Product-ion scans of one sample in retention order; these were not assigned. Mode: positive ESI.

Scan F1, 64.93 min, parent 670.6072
558.4789 6
613.6382 10
614.5579 100
652.7907 10

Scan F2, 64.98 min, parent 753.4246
340.0166 23
361.4088 33
379.3991 100
736.3391 44

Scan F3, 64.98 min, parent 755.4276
339.9958 11
341.1050 15
342.0013 13
361.3828 36
363.4478 21
377.8076 2
379.3411 100
380.3466 54
381.3381 76
453.3178 2
614.6174 3
624.6981 7
698.6101 4
699.6817 7
736.3472 6
737.1555 3
737.8234 34
738.4866 68

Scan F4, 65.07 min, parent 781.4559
389.3541 3
390.3668 3
391.3101 3
392.3359 10
393.3174 5
639.6585 41
640.6348 100
656.7756 2
738.6663 2
762.8132 2
763.7195 9
764.5366 4

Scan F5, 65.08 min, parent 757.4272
184.1282 4
251.2504 3
265.2752 2
267.3286 2
340.0059 7
341.0778 5
342.1281 31
343.1320 9
344.1091 5
362.3593 31
363.3830 48
365.4501 8
379.3478 42
382.4545 25
393.4679 7
419.3011 3
454.4285 2
503.5251 3
615.6635 2
616.7563 8
630.1656 3
641.6868 4
653.7713 4
671.7740 2
672.6404 4
683.8396 3
697.9368 6
699.9316 12
701.7324 7
711.8841 4
721.8675 6
737.3326 2
738.6474 20
739.8433 87
740.5715 100
748.9586 5

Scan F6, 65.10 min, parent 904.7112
184.0440 100
358.3664 4
592.4896 6
719.8232 2
721.7104 3
763.7527 98
844.9800 4
869.9262 4
887.0493 5
887.9088 5

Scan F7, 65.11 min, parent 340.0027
91.0080 1
104.0158 2
105.0234 1
118.9908 1
121.0188 1
124.0220 1
130.9910 14
168.9878 1
196.9825 5
216.9885 1
218.9843 2
230.0207 1
263.0102 1
276.0417 22
340.0036 100

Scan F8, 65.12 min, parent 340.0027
78.0862 3
104.0684 24
121.0775 3
124.1387 5
131.0472 7
197.0692 5
219.0171 21
242.2940 3
247.3103 6
263.0765 30
276.0266 100
280.2601 4
284.1899 3
304.3744 4
322.2982 10
323.0352 4

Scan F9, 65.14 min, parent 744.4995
184.0739 15
504.5165 2
603.5600 100
684.7458 3
686.8104 5
708.8737 2
709.6734 3
725.7772 8
726.8478 34
727.6255 4

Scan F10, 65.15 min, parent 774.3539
184.0558 40
378.3790 4
379.3258 3
390.3525 3
392.3213 5
393.3070 6
461.4211 4
619.7021 4
632.7386 6
633.7001 100
755.8143 15
756.8704 7

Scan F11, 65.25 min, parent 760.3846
184.0617 100
281.0292 3
505.1904 3
741.7031 5
742.7305 3

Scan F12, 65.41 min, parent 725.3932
333.3739 23
339.9733 25
351.3406 100
361.2477 5
362.3637 4
364.2917 16
365.2952 12
457.3583 3
459.3218 6
513.4732 5
515.2825 6
539.4705 7
608.7719 3
613.6503 4
627.6993 3
651.5414 8
666.6782 3
667.8230 3
668.7366 4
669.6137 82
697.7735 4
707.1352 23
707.7702 44
708.4257 56

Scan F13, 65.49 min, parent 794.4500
95.0849 5
109.1004 4
124.9996 2
155.1050 2
184.0728 100
185.0764 3
264.2672 12
395.3875 12
467.3724 5
493.3881 4
495.4020 8
521.4192 5
549.4435 2
577.5163 3
605.5480 9
653.5462 9
669.6351 3

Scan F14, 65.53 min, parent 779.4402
184.0264 5
339.9906 12
371.0073 7
372.0642 4
373.0571 2
387.3521 3
390.3415 2
392.2951 5
393.3245 2
405.3875 11
524.1424 3
538.2072 3
552.1402 4
566.1698 4
580.2508 5
594.2355 6
608.1923 7
622.2012 6
636.3013 5
650.3433 4
654.6332 5
655.7030 3
664.2312 6
678.2867 5
744.6677 5
760.9474 5
762.3718 100

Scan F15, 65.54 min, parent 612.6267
137.1515 4
139.0864 5
149.1688 2
151.1460 5
165.1638 2
167.2102 2
169.2199 7
183.2380 4
191.1748 4
193.2138 7
205.2631 2
234.2422 3
262.2492 100
311.2241 2
355.0681 8
356.1666 6
357.1078 11
487.5597 3
505.6832 5
507.6549 4
521.7358 3
524.6008 5
529.5977 7
541.5893 3
543.5666 3
547.6691 9
549.5432 3
552.6392 3
559.6985 8
563.5342 3
566.6956 3
577.6307 4
578.7773 3
593.5826 7
594.6734 31
595.6386 8

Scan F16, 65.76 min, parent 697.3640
249.1805 3
305.3365 20
311.3597 18
312.3871 7
323.3166 100
338.2650 3
339.9962 26
355.2291 3
356.4302 84
357.4386 34
427.4484 6
429.3089 5
509.7332 3
543.8903 3
552.7155 5
557.6111 3
566.7303 5
571.5829 3
573.4250 4
580.5171 6
585.6115 11
599.6473 3
634.5707 3
637.6422 7
639.7419 9
640.6333 26
641.5745 92
650.8925 3
651.7126 5
655.7476 3
661.6724 8
662.7469 3
669.8490 4
678.8705 48
679.7811 88
680.4182 71

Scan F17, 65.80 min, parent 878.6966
184.0903 100
528.3580 2
592.6312 4
605.5225 2
737.7448 68
817.9898 3
818.9148 8
819.8746 4
860.9216 5
861.9114 3

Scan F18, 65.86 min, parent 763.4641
184.0633 29
185.1114 4
321.9983 10
389.3754 24
393.3961 4
394.3750 3
407.3902 57
448.3194 2
449.3961 2
450.3833 5
451.3737 3
578.5997 15
621.5995 27
622.6320 100
623.3465 2
702.7769 3
703.7709 3
744.6325 10
745.6735 16
746.5364 20

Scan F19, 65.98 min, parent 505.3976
109.1457 7
123.1040 10
137.1233 12
141.1630 3
151.1616 14
165.1149 6
193.1821 6
207.2517 4
225.2314 3
235.2747 8
239.1555 3
263.2995 3
267.2881 4
277.3159 4
309.3864 10
319.3691 5
347.3891 3
351.4235 7
361.4268 5
379.4137 9
381.4333 2
431.5278 4
435.6541 4
459.7374 6
473.5713 2
477.6785 2
487.5734 100
488.5089 8

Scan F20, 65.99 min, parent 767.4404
340.0006 19
365.4285 8
375.4161 33
391.9308 2
393.3850 100
626.6890 4
647.7838 3
669.6406 3
711.6050 7
748.9573 6
750.2156 51

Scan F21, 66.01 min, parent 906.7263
184.0148 100
467.4251 2
533.5371 3
577.6137 4
592.5576 8
615.6821 5
633.5775 3
723.8235 5
765.7447 48
843.9723 2
846.8927 3
847.7298 7
853.9280 3
871.7706 14
888.1599 4
888.9656 10
889.9066 3

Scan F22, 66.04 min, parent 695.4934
254.0445 100
639.5881 4
676.7695 2
677.7943 5
678.7894 4

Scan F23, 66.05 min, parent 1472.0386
481.3512 5
573.4999 20
575.6182 13
597.7485 5
599.6412 25
601.5663 5
615.4402 3
623.6808 7
625.5583 16
821.6195 3
845.4479 10
847.6119 53
849.7909 17
851.6267 6
853.5762 5
855.4867 8
857.4487 3
860.7881 5
871.6450 30
873.5540 100
874.5378 3
875.7185 18
881.7135 6
897.5953 32
899.6555 32
1183.9015 3
1189.6549 10
1191.9244 3
1234.0420 5
1389.2390 6
1410.6522 4
1428.4050 3
1434.1342 4
1440.2515 3
1454.4579 7
1463.9120 3

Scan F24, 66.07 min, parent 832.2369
149.0443 6
184.0727 100
185.0762 11
221.0836 13
225.0424 3
239.0941 4
281.0500 14
285.0085 3
299.0605 9
341.0162 6
355.0688 39
359.0274 4
400.9836 3
415.0353 9
429.0866 4

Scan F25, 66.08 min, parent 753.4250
340.0146 23
361.4108 43
379.3535 100
392.4149 4
393.3072 3
696.6778 6
697.7166 7
734.6439 7
735.8641 18
736.5802 37

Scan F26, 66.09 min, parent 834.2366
147.0650 16
149.0444 48
184.0728 49
185.0770 11
207.0309 9
221.0837 66
222.0842 15
223.0802 15
225.0422 25
239.0942 22
266.9977 14
281.0502 60
282.0504 18
283.0476 24
285.0087 21
286.0075 9
287.0064 9
299.0607 41
300.0613 13
301.0582 16
341.0161 25
342.0177 9
343.0140 14
344.9744 7
355.0692 100
356.0691 52
357.0667 67
359.0278 19
360.0287 9
361.0251 13
400.9823 10
402.9808 9
415.0352 18
416.0369 14
417.0334 21
431.0836 7

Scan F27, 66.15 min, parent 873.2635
183.9828 41
185.1149 7
186.0429 3
309.0361 4
491.4324 3
590.5815 3
599.6110 13
603.2900 3
615.5549 4
686.8350 3
687.6648 54
688.6410 100
731.6199 5
749.8331 3
761.7449 3
770.7482 3
774.7867 3
784.9565 3
785.9061 4
786.6837 3
811.8984 3
812.9078 13
813.7692 12
814.8316 8
816.0190 4
816.8182 3
817.7514 5
826.7893 3
827.8634 4
829.7253 8
830.7169 5
837.0223 6
841.1081 3
854.8907 36
855.8572 34
861.9514 4

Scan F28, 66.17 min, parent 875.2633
184.0408 9
227.1378 4
275.1745 3
283.2561 4
339.6724 3
387.3882 7
488.5319 11
489.3356 5
590.7588 5
593.4877 4
600.7741 4
601.6954 19
605.5889 4
606.7192 4
620.6625 5
689.8495 25
690.7486 100
732.1534 4
733.9313 4
734.8205 4
759.9573 4
787.0240 4
802.1199 3
811.8057 6
814.9355 8
815.7782 22
816.8913 7
819.7288 5
828.8866 5
830.0222 6
830.9035 5
839.9248 10
841.9724 6
856.9417 45
857.9583 35
858.9279 7

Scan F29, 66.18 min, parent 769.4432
184.1429 16
294.3300 9
340.0592 8
341.1136 10
342.1494 12
376.4349 23
377.4370 22
392.0949 6
393.3568 61
395.4569 55
459.3746 5
467.4818 15
468.4768 26
475.4140 4
495.5208 9
496.5083 17
580.5003 12
622.8896 5
628.5887 100
629.3922 6
657.2042 5
671.7870 5
706.9579 5
710.0829 5
710.8168 6
711.8374 21
713.5465 22
723.6337 10
724.7522 4
725.9844 4
733.7709 5
734.8259 5
741.7755 4
750.7570 27
751.7548 94
752.5622 59

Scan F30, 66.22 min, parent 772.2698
147.0652 14
149.0444 40
167.0550 5
184.0728 11
207.0318 19
209.0108 4
221.0837 100
225.0423 51
239.0943 31
281.0503 38
295.1021 24
299.0609 26
313.1139 2
355.0691 10
369.1206 10

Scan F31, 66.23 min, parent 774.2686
147.0651 17
149.0444 53
150.0434 6
151.0413 9
167.0549 6
184.0729 67
207.0318 22
208.0322 4
209.0275 5
221.0838 100
222.0842 27
223.0803 24
225.0424 53
226.0426 14
227.0382 14
239.0944 30
240.0949 8
241.0908 8
281.0502 31
282.0507 11
283.0474 16
295.1022 23
296.1031 8
297.1003 9
299.0608 22
300.0609 7
301.0578 9
313.1130 2
355.0688 7
356.0691 4
357.0670 6
369.1203 6
370.1229 4
371.1190 5
661.4711 3
717.5341 4

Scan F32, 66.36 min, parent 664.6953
281.2162 2
309.2819 20
337.2754 14
551.3510 3
552.3454 11
607.4978 17
608.4104 100
609.4528 2
628.6662 3
629.6497 6
646.6596 56
647.5914 23

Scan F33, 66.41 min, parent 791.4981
95.0850 5
97.1008 4
109.1007 4
111.1162 3
123.1163 3
184.0729 100
185.0765 11
186.0762 3
255.1189 2
322.0135 5
606.5520 25

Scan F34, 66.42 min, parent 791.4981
184.0526 5
322.0027 3
417.4890 6
435.4765 12
605.7378 12
606.6292 100
607.3962 3
649.7813 2
650.7956 4
773.8556 4
774.6345 4

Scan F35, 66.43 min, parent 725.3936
333.3378 31
339.9565 26
351.3409 100
361.3290 4
362.3553 4
364.2258 16
365.2662 11
594.6864 9
608.8621 4
612.7007 3
613.5823 3
627.6271 3
651.7571 3
666.7562 2
667.7791 6
668.8295 5
669.5906 27
690.6963 2
697.6253 5
706.8997 14
708.1903 90
717.1221 2

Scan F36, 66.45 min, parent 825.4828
124.9991 3
184.0727 100
185.0763 9
264.2680 2
587.2906 5
643.3513 3
657.3645 2
713.4296 20
769.4914 11

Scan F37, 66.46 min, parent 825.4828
184.0320 6
451.4718 66
699.4846 5
766.7491 3
769.6426 19
807.2055 8
808.4359 100

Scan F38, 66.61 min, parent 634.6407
95.0851 2
252.2681 9
253.2715 13
254.2748 4
264.2679 73
265.2711 100
266.2745 35
268.2990 16
282.2784 14
283.2816 19
284.2843 6
369.3915 3
592.6378 4
616.6301 5

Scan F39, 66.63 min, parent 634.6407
265.3093 38
266.2722 13
268.3303 4
282.2942 3
283.3073 4
369.4331 3
603.6929 2
604.6763 15
614.7280 2
615.9079 14
616.6948 100
617.5000 3

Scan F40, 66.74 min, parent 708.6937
184.1047 4
245.1865 3
352.3669 3
383.3942 3
407.4155 6
409.3426 17
411.4317 11
435.4393 7
437.3652 4
523.5973 3
538.5801 3
577.6572 6
582.3911 4
589.7896 4
597.5818 3
603.6945 15
607.5408 4
617.5726 5
620.7069 3
621.7191 7
627.7246 6
632.7300 13
645.6896 24
646.8203 3
647.7480 4
648.7119 5
649.8383 7
650.6735 45
652.5739 26
653.5762 49
655.7040 4
663.4885 76
673.5060 25
676.8301 4
690.6619 64
691.6997 100

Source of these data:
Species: Homo sapiens
Instrument: LTQ Orbitrap Velos
Sample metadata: method: lipidomics, positive mode, HSS T3 column, LTQ Orbitrap Velos; time: 0 h; material: primary human microvascular endothelial cells; treatment: icMERS-CoV infection; extract: MPLEx chloroform phase (lipids)
Title: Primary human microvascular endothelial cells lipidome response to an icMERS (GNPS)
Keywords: omics, lipidomics, MERS-CoV
